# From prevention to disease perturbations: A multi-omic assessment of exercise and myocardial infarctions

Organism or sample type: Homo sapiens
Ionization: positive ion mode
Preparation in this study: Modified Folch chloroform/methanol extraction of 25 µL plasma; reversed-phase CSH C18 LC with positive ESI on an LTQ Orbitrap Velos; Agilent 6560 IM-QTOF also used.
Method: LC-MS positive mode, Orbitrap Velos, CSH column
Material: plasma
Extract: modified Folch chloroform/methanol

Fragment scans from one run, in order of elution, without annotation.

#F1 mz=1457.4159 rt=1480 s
325.1228 = 5
341.1201 = 12
342.1007 = 6
355.0724 = 41
356.0273 = 10
359.0768 = 6
372.1547 = 4
429.0668 = 42
430.0938 = 17
445.0841 = 8
503.1302 = 21
504.1098 = 11
1200.3853 = 5
1391.4709 = 4
1392.2441 = 8
1406.6600 = 13
1408.0048 = 100
1408.6198 = 9
1420.7876 = 5
1422.0793 = 18
1422.7241 = 7
1438.1755 = 4

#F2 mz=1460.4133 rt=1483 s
341.1514 = 11
355.1373 = 13
356.0115 = 13
429.0609 = 33
430.1596 = 20
431.1933 = 11
433.1003 = 20
504.9881 = 11
1249.2078 = 16
1263.2197 = 10
1323.3999 = 9
1336.3339 = 15
1337.1995 = 100
1342.0515 = 10
1352.2915 = 10
1353.4939 = 13
1402.0933 = 8
1410.2112 = 16
1411.2981 = 93
1424.7667 = 35
1425.4480 = 28
1427.0947 = 12

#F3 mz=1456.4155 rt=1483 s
324.8012 = 5
341.0747 = 17
355.0891 = 40
371.2383 = 5
429.0173 = 80
445.0935 = 10
503.1146 = 50
1111.4601 = 8
1168.8723 = 7
1271.1340 = 4
1340.5642 = 5
1366.9790 = 5
1367.9144 = 9
1381.3854 = 5
1405.7772 = 23
1407.1421 = 100
1419.1288 = 5
1420.0002 = 6
1421.4225 = 38
1438.5432 = 5
1446.1366 = 6
1449.1567 = 5

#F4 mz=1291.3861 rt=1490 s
340.8685 = 32
355.0240 = 100
371.1088 = 47
429.0748 = 43
445.0383 = 64
503.1758 = 17
519.1406 = 25
929.7596 = 15
1115.2206 = 15
1116.0245 = 18
1130.1052 = 18
1176.5310 = 34
1188.0920 = 19
1207.6578 = 20
1210.6414 = 27
1217.8994 = 28
1231.5728 = 26
1232.7982 = 21
1237.8402 = 14
1239.1357 = 14
1273.8502 = 29
1275.0802 = 15

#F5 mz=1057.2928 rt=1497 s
267.0294 = 17
268.0899 = 10
269.0403 = 12
281.0425 = 46
282.0597 = 29
283.0602 = 25
341.0433 = 21
342.0599 = 15
343.0333 = 14
355.0584 = 100
356.0688 = 71
357.0886 = 58
358.0891 = 25
429.1031 = 32
430.1172 = 43
431.0953 = 36
432.1583 = 13
503.1832 = 21
504.1405 = 25
505.1276 = 36
506.1381 = 25
1040.3851 = 22

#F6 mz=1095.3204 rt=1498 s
311.0465 = 12
335.3859 = 28
741.4919 = 55
785.5427 = 39
813.7050 = 71
857.4348 = 56
879.6349 = 44
911.7999 = 34
979.5923 = 26
1005.0405 = 65
1006.9796 = 25
1036.8486 = 32
1051.7302 = 32
1052.8912 = 45
1075.8550 = 100
1078.1107 = 96
1082.1497 = 29

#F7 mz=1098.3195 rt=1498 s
732.7037 = 13
789.7059 = 14
812.1257 = 20
1026.8875 = 38
1047.9003 = 43
1054.0504 = 28
1055.6349 = 46
1056.4047 = 9
1062.7311 = 9
1064.5979 = 10
1074.7114 = 36
1075.7865 = 99
1079.7377 = 100
1081.0573 = 29
1084.4604 = 11
1086.2162 = 23

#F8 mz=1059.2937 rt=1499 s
266.9299 = 18
268.9369 = 18
280.9927 = 37
281.9865 = 36
283.0181 = 39
284.0834 = 18
340.9955 = 19
342.9681 = 20
355.0343 = 76
356.0236 = 90
357.0088 = 100
358.0308 = 58
359.1031 = 36
429.0611 = 26
430.0506 = 31
431.0395 = 52
432.0455 = 45
433.0793 = 19
504.1457 = 27
505.0404 = 38
506.0688 = 42
1042.2361 = 34

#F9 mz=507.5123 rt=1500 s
415.4126 = 5
433.4071 = 19
453.4301 = 100

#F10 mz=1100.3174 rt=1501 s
285.2670 = 10
353.2749 = 18
814.4763 = 8
877.7773 = 10
938.1527 = 11
984.6724 = 20
1011.7979 = 34
1040.7126 = 36
1041.8920 = 24
1042.9481 = 8
1049.0225 = 6
1057.9557 = 33
1059.9614 = 17
1064.9812 = 10
1066.3383 = 12
1069.1091 = 9
1074.9635 = 100
1075.8767 = 11
1077.8972 = 29
1082.6414 = 17
1083.6908 = 9
1085.7738 = 6

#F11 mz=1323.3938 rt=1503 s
95.9573 = 5
117.0471 = 5
145.1823 = 5
206.7996 = 5
207.0703 = 10
208.1825 = 5
211.8573 = 6
233.9389 = 5
233.9868 = 6
237.0792 = 100
238.0812 = 14
283.7411 = 7
376.2297 = 7
815.2706 = 5
847.1153 = 6
1076.3265 = 7
1096.2223 = 6
1126.2583 = 6
1144.7289 = 6

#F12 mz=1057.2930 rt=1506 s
266.9698 = 20
281.0613 = 35
282.0458 = 30
283.0354 = 17
298.8798 = 12
341.0740 = 12
342.0333 = 10
355.0335 = 100
356.1432 = 73
357.0525 = 39
358.0587 = 20
417.0204 = 15
429.1423 = 33
430.1104 = 31
431.0887 = 25
503.0358 = 26
504.1464 = 19
505.0787 = 29
506.0856 = 22
800.5035 = 10
1038.8964 = 16
1040.1753 = 51

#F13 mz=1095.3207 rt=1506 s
397.3568 = 10
658.8686 = 11
753.6221 = 10
776.6249 = 9
781.9980 = 5
787.6074 = 7
815.8737 = 6
920.7968 = 9
947.8129 = 11
1016.0402 = 6
1038.0314 = 7
1039.4127 = 9
1050.0009 = 7
1056.5975 = 14
1061.0630 = 5
1068.6344 = 7
1074.8525 = 100
1076.0280 = 12
1076.9680 = 27
1078.3073 = 19
1079.2045 = 38
1079.9293 = 41

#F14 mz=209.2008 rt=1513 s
100.1332 = 6
139.1334 = 22
149.0359 = 100
167.0215 = 55
182.2289 = 28
191.0466 = 94

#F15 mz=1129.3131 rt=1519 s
266.9529 = 14
269.0005 = 6
280.9996 = 31
281.9894 = 13
283.0646 = 10
299.1874 = 5
324.9681 = 8
341.0054 = 37
342.0757 = 12
343.0393 = 13
355.0565 = 91
356.0822 = 39
357.0555 = 34
359.0385 = 7
429.0775 = 100
430.0717 = 48
431.0585 = 51
503.0855 = 18
504.1042 = 15
505.1068 = 18
1112.2971 = 8
1113.2493 = 21

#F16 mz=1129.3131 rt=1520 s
265.0486 = 5
266.9555 = 14
267.9697 = 5
281.0256 = 32
282.0001 = 12
299.0115 = 5
325.0459 = 12
326.0149 = 5
326.9691 = 4
341.0171 = 40
341.9960 = 15
355.0481 = 99
356.0498 = 47
359.0214 = 7
414.9919 = 4
429.0677 = 100
430.0511 = 58
503.0930 = 26
504.0593 = 22
577.0697 = 6
1095.8370 = 4
1112.1145 = 19

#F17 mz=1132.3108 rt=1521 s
266.9280 = 17
269.0216 = 10
281.0998 = 26
282.0627 = 15
283.0410 = 23
326.9884 = 12
340.9726 = 29
342.0554 = 23
342.9998 = 23
355.0198 = 78
356.0331 = 45
357.0450 = 63
358.0373 = 20
359.0970 = 16
429.0454 = 68
430.0598 = 65
431.0095 = 100
432.0556 = 34
433.1417 = 18
504.1158 = 15
505.2106 = 21
1115.0680 = 25

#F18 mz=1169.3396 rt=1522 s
265.1284 = 16
270.2721 = 21
462.3397 = 15
536.2587 = 17
814.8975 = 23
887.8398 = 26
911.7726 = 33
964.5825 = 15
1022.4279 = 19
1029.5793 = 13
1055.6876 = 22
1071.8583 = 9
1111.2407 = 33
1119.6356 = 42
1129.6213 = 9
1139.5781 = 17
1146.5375 = 18
1148.2114 = 42
1150.9132 = 100
1151.6351 = 19
1160.4464 = 28
1164.5201 = 20

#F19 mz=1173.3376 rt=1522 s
428.9385 = 30
886.9525 = 23
891.6286 = 73
921.8024 = 25
986.6321 = 39
1126.5653 = 20
1127.9691 = 17
1131.9742 = 47
1143.7260 = 100
1144.7157 = 54
1148.7344 = 34
1154.9261 = 29

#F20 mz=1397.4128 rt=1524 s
1053.3296 = 4
1126.2780 = 3
1127.2352 = 11
1347.3567 = 8
1348.4310 = 33
1349.2795 = 100

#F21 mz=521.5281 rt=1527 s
429.4889 = 5
447.4774 = 21
467.4748 = 100

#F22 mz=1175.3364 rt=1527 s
549.6099 = 27
577.6195 = 28
669.1008 = 35
778.6325 = 44
868.4414 = 44
926.5356 = 27
936.4799 = 31
941.9460 = 37
1021.8704 = 46
1085.4833 = 41
1107.4988 = 64
1116.0784 = 30
1126.3190 = 56
1128.5546 = 36
1132.9088 = 83
1135.9084 = 58
1140.1434 = 56
1150.8153 = 56
1157.0933 = 43
1157.7806 = 100
1158.6152 = 34
1162.7990 = 29

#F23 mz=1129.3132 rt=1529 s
266.9595 = 22
281.0200 = 38
282.0246 = 15
283.0323 = 16
299.1245 = 10
325.0196 = 13
341.1205 = 43
342.1113 = 14
343.0681 = 16
355.0584 = 100
356.1125 = 40
357.1531 = 27
359.0683 = 7
429.1677 = 95
430.1699 = 66
431.0975 = 48
503.1219 = 27
504.1212 = 14
505.0884 = 17
1097.3867 = 13
1112.1838 = 9
1113.3284 = 23

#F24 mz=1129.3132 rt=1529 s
251.0326 = 6
265.1358 = 5
266.9930 = 9
281.0306 = 31
281.9961 = 6
295.1045 = 5
325.0119 = 9
340.9889 = 39
342.0183 = 20
355.0483 = 76
355.9979 = 41
358.9978 = 8
415.1412 = 7
429.0551 = 100
430.0512 = 64
503.1382 = 23
504.1302 = 18
577.1277 = 5
578.1760 = 7
1095.5278 = 5
1110.9987 = 8
1112.1069 = 23

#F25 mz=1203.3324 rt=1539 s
147.0657 = 30
149.0447 = 60
207.0324 = 35
221.0841 = 90
222.0850 = 15
223.0812 = 14
225.0427 = 46
239.0952 = 18
266.9986 = 30
281.0507 = 100
282.0514 = 20
283.0489 = 17
285.0101 = 27
299.0608 = 45
341.0172 = 83
342.0197 = 29
343.0149 = 21
355.0705 = 57
356.0710 = 22
359.0283 = 22
400.9865 = 15
415.0357 = 20

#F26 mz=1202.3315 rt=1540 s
265.0081 = 5
266.9985 = 8
281.0480 = 41
295.1213 = 3
299.0108 = 6
325.0137 = 11
326.9284 = 5
341.0388 = 34
355.0687 = 66
358.9963 = 6
369.0599 = 4
415.0102 = 9
429.0670 = 100
429.7197 = 3
503.0793 = 58
577.1776 = 4
1169.3051 = 3
1185.3398 = 5

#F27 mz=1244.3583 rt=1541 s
356.1749 = 5
615.5997 = 8
686.8519 = 11
862.9596 = 10
868.2062 = 9
961.5988 = 10
991.8289 = 5
1070.3051 = 9
1082.7518 = 5
1118.8875 = 13
1129.5496 = 7
1186.5641 = 14
1187.8546 = 18
1189.1281 = 15
1209.0348 = 6
1209.7441 = 5
1212.9486 = 15
1214.9399 = 16
1225.1481 = 17
1226.9764 = 100
1228.2264 = 41
1232.5950 = 6

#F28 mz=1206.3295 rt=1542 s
281.0450 = 55
282.0803 = 19
283.0859 = 33
327.1212 = 19
341.0268 = 38
342.0473 = 28
343.0288 = 37
355.0941 = 90
356.0733 = 58
357.0970 = 62
358.1097 = 19
429.1018 = 89
430.1136 = 94
431.0854 = 100
432.0766 = 42
433.1509 = 20
503.0998 = 41
504.1430 = 45
505.1163 = 65
506.1639 = 33
507.1708 = 24
1189.2552 = 31

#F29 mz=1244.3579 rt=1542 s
309.1653 = 72
1112.0723 = 11
1128.8619 = 34
1166.1472 = 34
1182.8145 = 13
1184.4407 = 100
1185.5939 = 24
1189.0342 = 37
1189.7483 = 44
1204.1389 = 19
1207.7445 = 45
1208.8376 = 51
1209.4532 = 43
1216.2042 = 24
1220.4851 = 69
1223.6827 = 92
1225.8706 = 89
1227.4797 = 22
1235.2985 = 62
1240.5956 = 20

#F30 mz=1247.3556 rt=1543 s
575.4730 = 13
820.5458 = 33
948.2488 = 31
973.0963 = 33
1119.2279 = 36
1157.7504 = 14
1164.7925 = 36
1184.4816 = 17
1191.8901 = 52
1192.9651 = 18
1201.3586 = 16
1210.3198 = 34
1212.0897 = 32
1213.1088 = 28
1223.8265 = 25
1228.8552 = 100
1230.3383 = 27

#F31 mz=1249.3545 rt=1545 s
415.3589 = 23
677.6015 = 31
793.3618 = 26
943.7111 = 47
1131.3386 = 21
1161.0258 = 81
1161.9414 = 29
1163.2705 = 24
1189.5167 = 52
1190.4850 = 88
1196.4861 = 21
1198.9906 = 32
1200.0978 = 82
1207.8926 = 60
1208.5319 = 25
1209.9583 = 44
1211.4694 = 34
1213.9683 = 66
1230.7306 = 74
1232.1785 = 100
1233.6429 = 51
1234.2653 = 29

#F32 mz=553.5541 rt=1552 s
243.2401 = 27
275.9107 = 23
301.9779 = 27
313.1804 = 100
369.8833 = 24
430.2083 = 24
452.2831 = 30
470.3492 = 28

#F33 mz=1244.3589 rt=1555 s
683.4686 = 3
953.8863 = 3
964.3939 = 4
987.7991 = 3
1113.0046 = 9
1127.2095 = 4
1129.5800 = 3
1160.1633 = 6
1166.7802 = 3
1184.9456 = 4
1185.6859 = 4
1186.9552 = 8
1187.8210 = 3
1207.0034 = 5
1207.9276 = 5
1208.8955 = 7
1209.8574 = 10
1214.8480 = 8
1226.9622 = 100
1227.9768 = 56

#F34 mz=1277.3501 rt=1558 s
147.0655 = 41
149.0449 = 72
207.0324 = 28
221.0844 = 100
222.0857 = 15
225.0430 = 50
239.0946 = 18
266.9984 = 31
281.0512 = 100
282.0510 = 28
285.0103 = 25
299.0617 = 43
326.9642 = 11
341.0172 = 73
342.0174 = 19
343.0166 = 16
355.0704 = 57
356.0701 = 22
357.0663 = 12
359.0281 = 29
400.9852 = 15
415.0361 = 19

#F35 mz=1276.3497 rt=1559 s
264.9976 = 3
266.9740 = 7
281.0346 = 37
295.0644 = 4
299.0161 = 5
325.0107 = 13
326.9803 = 6
340.9940 = 32
355.0405 = 100
359.0503 = 5
369.1160 = 5
415.0196 = 9
429.0844 = 91
503.0831 = 58
577.0657 = 8
1243.1843 = 4

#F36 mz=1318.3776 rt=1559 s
382.2815 = 34
429.2595 = 27
669.2031 = 68
858.8835 = 63
1034.6758 = 27
1129.7994 = 42
1186.8822 = 35
1228.9723 = 93
1245.3058 = 18
1256.5646 = 73
1258.4567 = 89
1259.6779 = 92
1260.8126 = 56
1262.3724 = 25
1263.7123 = 26
1267.2292 = 100
1275.9852 = 36
1282.8956 = 21
1289.5028 = 45
1298.0518 = 85
1302.8599 = 18
1311.4910 = 26

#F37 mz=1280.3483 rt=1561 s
280.9989 = 52
282.1172 = 25
283.0494 = 25
325.0473 = 14
341.0352 = 36
342.0909 = 24
343.0631 = 30
355.0266 = 100
356.0522 = 67
357.0559 = 74
358.0952 = 15
359.0364 = 13
429.0635 = 89
430.0507 = 54
431.0381 = 87
431.9909 = 30
433.1734 = 12
503.1141 = 37
504.1048 = 39
505.1038 = 66
506.2664 = 20
1247.1580 = 12

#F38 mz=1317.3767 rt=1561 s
824.7141 = 5
852.5269 = 9
962.3814 = 16
1019.5591 = 18
1054.6508 = 7
1069.9596 = 14
1199.5887 = 7
1220.7732 = 6
1226.9723 = 21
1243.1537 = 9
1251.6350 = 16
1259.0016 = 6
1260.8656 = 16
1262.0925 = 23
1268.5625 = 9
1270.4727 = 16
1272.0134 = 15
1272.9285 = 19
1297.9043 = 13
1299.1083 = 100
1300.2053 = 46

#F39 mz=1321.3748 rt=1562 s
433.2792 = 39
639.4121 = 87
899.6461 = 71
904.3849 = 48
1150.4854 = 62
1220.7488 = 96
1236.1957 = 39
1261.9380 = 44
1265.7493 = 73
1266.8801 = 84
1272.8120 = 68
1276.2799 = 100
1278.0500 = 74
1278.9646 = 23
1280.7837 = 90
1285.1224 = 91
1289.1044 = 45
1301.7498 = 51
1303.3182 = 34
1305.7097 = 89
1308.5939 = 56

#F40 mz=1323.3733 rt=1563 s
536.5283 = 15
641.9299 = 25
917.0438 = 15
980.7847 = 13
1020.8862 = 13
1042.8763 = 12
1045.6470 = 16
1192.0654 = 12
1207.6211 = 13
1239.5493 = 15
1260.1448 = 22
1266.9534 = 27
1274.8209 = 46
1280.0668 = 18
1281.2887 = 16
1285.1008 = 17
1285.8817 = 29
1292.0662 = 40
1302.5704 = 20
1303.9084 = 100
1304.9834 = 37
1305.8965 = 54

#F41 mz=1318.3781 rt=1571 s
873.7767 = 28
901.9705 = 12
996.4602 = 17
1129.1487 = 14
1196.8174 = 9
1215.4570 = 9
1219.6611 = 12
1222.9076 = 11
1242.1411 = 52
1259.5521 = 16
1260.4739 = 10
1263.7012 = 19
1266.7588 = 10
1268.1810 = 10
1283.1018 = 22
1284.0371 = 13
1301.0378 = 100
1301.7898 = 35
1302.9160 = 13
1303.9755 = 12
1314.2184 = 12
1316.7883 = 16

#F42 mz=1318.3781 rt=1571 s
767.8590 = 12
847.8414 = 14
1007.6554 = 13
1037.6785 = 14
1061.8224 = 22
1115.2681 = 8
1120.1224 = 11
1144.5031 = 16
1176.7701 = 11
1186.1624 = 11
1186.9451 = 16
1202.2543 = 10
1254.9581 = 17
1259.8804 = 39
1261.0701 = 12
1270.9535 = 13
1274.6240 = 18
1282.3861 = 18
1300.0629 = 100
1301.0842 = 54
1303.0361 = 16
1309.0443 = 17

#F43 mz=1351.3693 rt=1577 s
147.0653 = 32
149.0450 = 57
207.0319 = 38
221.0842 = 92
222.0840 = 16
225.0430 = 53
239.0965 = 10
266.9987 = 33
281.0509 = 100
282.0522 = 16
285.0098 = 40
299.0616 = 38
326.9679 = 13
341.0172 = 74
342.0167 = 18
344.9754 = 18
355.0700 = 66
356.0676 = 19
359.0273 = 29
400.9866 = 24
415.0357 = 18
416.0376 = 10

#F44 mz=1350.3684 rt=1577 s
281.0415 = 22
295.0980 = 4
324.9959 = 16
326.9306 = 6
340.9835 = 36
355.0431 = 87
358.9225 = 5
369.0696 = 5
414.9971 = 9
429.0595 = 100
503.0860 = 44
577.1053 = 6
1317.0459 = 4

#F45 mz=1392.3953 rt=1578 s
569.1882 = 31
749.6895 = 29
1101.0765 = 17
1136.3674 = 41
1260.2623 = 19
1315.3715 = 61
1326.1400 = 9
1333.2231 = 100
1335.9797 = 51
1346.9916 = 18
1356.5085 = 29
1371.2161 = 23
1374.2512 = 26
1384.2849 = 26

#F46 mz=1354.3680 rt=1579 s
280.9763 = 22
325.0918 = 15
326.0228 = 15
326.9799 = 16
341.0760 = 34
341.9438 = 28
342.9904 = 24
355.0058 = 94
356.0490 = 46
357.0264 = 69
358.0876 = 15
429.0641 = 100
430.0583 = 72
431.0629 = 86
432.0881 = 34
433.1015 = 11
503.1021 = 34
504.0164 = 29
505.1020 = 45
506.0220 = 18
507.0101 = 9
1320.3961 = 12

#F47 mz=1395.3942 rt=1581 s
670.4962 = 9
950.8873 = 15
984.8265 = 36
1184.8140 = 8
1232.8689 = 41
1279.3087 = 25
1307.0450 = 49
1336.1151 = 11
1339.8413 = 14
1340.7255 = 27
1352.9083 = 14
1376.0828 = 6
1377.0002 = 100
1377.9231 = 29

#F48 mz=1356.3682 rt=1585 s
281.0425 = 22
283.0153 = 21
326.9183 = 31
340.9711 = 39
342.0508 = 18
343.0150 = 31
355.0635 = 62
355.9916 = 62
356.9995 = 79
358.0243 = 34
359.0439 = 18
429.0549 = 52
430.1068 = 47
431.0542 = 100
432.0363 = 69
432.9915 = 38
503.1353 = 17
504.0500 = 24
505.0646 = 38
506.0558 = 24
507.1846 = 21
1338.8566 = 38

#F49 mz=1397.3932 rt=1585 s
804.6300 = 25
916.0043 = 25
1028.5050 = 22
1051.1792 = 27
1070.7887 = 38
1143.8829 = 60
1145.0697 = 100
1145.9785 = 78
1210.2191 = 28
1254.8871 = 25
1265.1385 = 25
1309.0911 = 21
1336.5286 = 25
1338.7186 = 31
1348.0709 = 51
1358.5471 = 43
1362.8706 = 30
1371.0690 = 26
1375.5526 = 34
1379.0739 = 84
1379.8302 = 76
1393.3926 = 23

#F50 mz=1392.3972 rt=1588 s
600.5865 = 7
710.7001 = 7
1023.7838 = 7
1204.1921 = 6
1204.7977 = 8
1223.4440 = 11
1297.6239 = 6
1307.9272 = 7
1311.0275 = 7
1328.0553 = 15
1333.5549 = 6
1334.8015 = 12
1336.1458 = 6
1344.1427 = 8
1350.5618 = 7
1351.8136 = 14
1356.7441 = 6
1357.7810 = 10
1360.2065 = 8
1374.0071 = 30
1374.9799 = 91
1376.0159 = 100

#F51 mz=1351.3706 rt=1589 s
281.0189 = 34
282.0221 = 7
325.0649 = 15
326.8177 = 10
340.9926 = 35
342.0712 = 9
343.0687 = 16
355.0712 = 100
356.1309 = 38
357.0619 = 21
358.9244 = 12
369.0816 = 9
429.0057 = 79
430.1588 = 50
431.0583 = 42
503.1386 = 40
504.1259 = 22
505.1259 = 19
578.1429 = 7
1292.3163 = 7
1305.9026 = 7
1334.1094 = 19

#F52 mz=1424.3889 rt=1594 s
325.0337 = 18
327.0294 = 8
340.9843 = 42
355.0561 = 79
369.0638 = 7
415.0357 = 11
429.0287 = 100
503.0823 = 62
577.1574 = 7
1169.2443 = 4

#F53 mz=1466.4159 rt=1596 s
889.8104 = 28
945.0588 = 37
1407.0295 = 56
1422.6598 = 100
1449.1353 = 72

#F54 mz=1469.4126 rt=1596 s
1387.6167 = 58
1412.0101 = 43
1415.8223 = 26
1417.2095 = 35
1421.1655 = 26
1429.4650 = 55
1439.5073 = 17
1441.5244 = 47
1449.3601 = 100
1452.2190 = 37

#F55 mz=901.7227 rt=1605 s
599.5341 = 3
601.5544 = 2
619.5536 = 16
621.4820 = 42
622.4000 = 3
623.4514 = 19
901.7158 = 100

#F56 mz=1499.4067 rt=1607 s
147.0656 = 35
149.0448 = 56
207.0327 = 40
221.0842 = 81
222.0851 = 13
225.0430 = 61
226.0434 = 11
239.0946 = 15
266.9991 = 36
281.0510 = 100
282.0511 = 29
285.0093 = 26
299.0616 = 46
326.9648 = 16
341.0176 = 68
342.0176 = 16
344.9771 = 16
355.0696 = 40
356.0693 = 13
359.0286 = 24
400.9844 = 21
415.0365 = 12

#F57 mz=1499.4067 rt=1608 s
147.0651 = 24
149.0450 = 53
207.0323 = 34
209.0108 = 9
221.0844 = 80
225.0428 = 60
239.0946 = 12
265.0180 = 8
266.9990 = 34
281.0509 = 100
282.0533 = 14
285.0090 = 32
299.0619 = 23
326.9669 = 20
341.0177 = 71
344.9771 = 19
355.0705 = 45
356.0729 = 11
359.0262 = 32
400.9863 = 15
415.0381 = 17
762.1310 = 8

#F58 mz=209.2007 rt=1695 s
100.1223 = 5
139.1190 = 19
149.0428 = 100
167.0385 = 53
182.2289 = 27
191.0419 = 83

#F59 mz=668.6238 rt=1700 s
369.3231 = 46
370.3669 = 100
371.3090 = 83
650.5068 = 4
651.6683 = 7

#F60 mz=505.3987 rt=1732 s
253.1165 = 16
266.2342 = 9
269.0760 = 15
285.2938 = 8
293.1279 = 8
331.1635 = 8
361.3453 = 11
364.1551 = 10
387.1502 = 13
389.7889 = 11
393.1216 = 11
420.0827 = 25
423.1752 = 10
445.1985 = 57
447.1340 = 50
447.9904 = 9
461.3818 = 8
463.3637 = 16
486.8616 = 24
487.5306 = 51
488.3362 = 19
497.0012 = 100

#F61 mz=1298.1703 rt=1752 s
126.8804 = 62
182.1488 = 57
195.1910 = 70
277.2548 = 67
289.1799 = 67
464.5500 = 74
579.9104 = 62
583.4984 = 71
592.5331 = 68
680.5901 = 64
691.2325 = 80
750.8113 = 73
753.2227 = 69
1059.7012 = 63
1060.1879 = 72
1209.1573 = 66
1214.6831 = 90
1218.4928 = 80
1279.9777 = 100

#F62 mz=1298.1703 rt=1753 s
978.1890 = 15
1043.8000 = 28
1044.7976 = 16
1045.9467 = 45
1166.8206 = 18
1170.2302 = 17
1209.3055 = 17
1212.5797 = 37
1226.9323 = 29
1238.4724 = 21
1239.8794 = 42
1240.8900 = 21
1245.7194 = 24
1258.8397 = 43
1266.8553 = 17
1268.2810 = 28
1269.2858 = 34
1279.0894 = 100
1279.9221 = 96
1280.8579 = 41
1282.0609 = 31
1283.1488 = 28

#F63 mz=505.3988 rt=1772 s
252.1459 = 10
329.3714 = 18
375.2036 = 10
387.1080 = 9
389.1810 = 19
390.0561 = 9
401.6573 = 10
403.3615 = 13
419.3098 = 15
420.1398 = 15
421.1531 = 32
423.0916 = 14
442.9258 = 15
445.0067 = 26
445.8242 = 13
447.1099 = 64
448.0431 = 11
463.1057 = 16
486.5594 = 12
487.4574 = 62
488.3379 = 33
497.0498 = 100
